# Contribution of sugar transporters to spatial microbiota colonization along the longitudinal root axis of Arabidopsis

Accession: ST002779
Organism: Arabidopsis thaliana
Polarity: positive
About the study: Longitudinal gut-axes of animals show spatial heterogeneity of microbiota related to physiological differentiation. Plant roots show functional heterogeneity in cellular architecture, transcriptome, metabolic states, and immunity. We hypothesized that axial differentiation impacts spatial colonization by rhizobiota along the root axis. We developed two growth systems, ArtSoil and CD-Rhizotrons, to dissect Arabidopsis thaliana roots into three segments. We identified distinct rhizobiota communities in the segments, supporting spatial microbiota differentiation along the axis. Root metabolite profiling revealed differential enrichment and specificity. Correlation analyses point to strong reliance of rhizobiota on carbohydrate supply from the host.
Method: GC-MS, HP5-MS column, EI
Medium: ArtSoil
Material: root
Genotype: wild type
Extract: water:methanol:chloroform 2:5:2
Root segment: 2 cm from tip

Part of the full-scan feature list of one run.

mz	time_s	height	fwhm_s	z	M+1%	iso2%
263.133	868	4.8e3	2	-	-	-
115.067	868	4.1e3	1	-	-	-
329.146	868	4.1e3	1	-	-	-
303.134	868	3.2e3	1	-	-	-
84.030	868	3.2e3	3	-	-	-
277.151	869	7.7e3	2	-	-	-
103.059	869	2.1e4	3	1	12	-
364.184	869	7.4e3	2	-	-	-
278.152	869	2.6e3	2	-	-	-
130.063	870	3.1e3	2	-	-	-
503.225	871	9.6e3	2	1	48	31
403.201	871	8.9e3	2	-	-	-
404.202	871	4.2e3	2	-	-	-
160.082	871	3.0e3	2	-	-	-
299.245	872	4.3e3	2	-	-	-
229.111	873	7.4e3	2	-	-	-
236.076	873	7.3e3	2	1	23	-
482.190	873	6.3e3	2	1	38	29
230.116	873	3.5e3	2	-	-	-
69.070	873	3.0e3	4	-	-	-
146.025	873	2.9e3	2	-	-	-
231.094	873	5.3e3	2	-	-	-
243.119	874	3.2e3	3	-	-	-
207.038	874	2.5e3	13	-	-	-
206.103	874	1.1e4	3	-	-	-
129.038	874	6.5e3	2	-	-	-
295.123	874	7.4e3	2	1	27	13
190.082	874	4.0e3	3	-	-	-
203.095	874	3.9e3	3	-	-	-
207.100	874	3.1e3	3	-	-	-
290.159	874	3.0e3	2	-	-	-
134.067	875	4.7e3	1	-	-	-
377.169	875	4.3e3	2	-	-	-
169.071	875	3.6e3	3	-	-	-
116.033	875	2.9e3	2	-	-	-
146.079	875	2.7e3	2	-	-	-
318.154	877	1.3e4	2	-	-	-
432.205	877	4.9e3	2	-	-	-
265.115	877	3.7e3	2	1	28	-
433.207	877	2.9e3	2	-	-	-
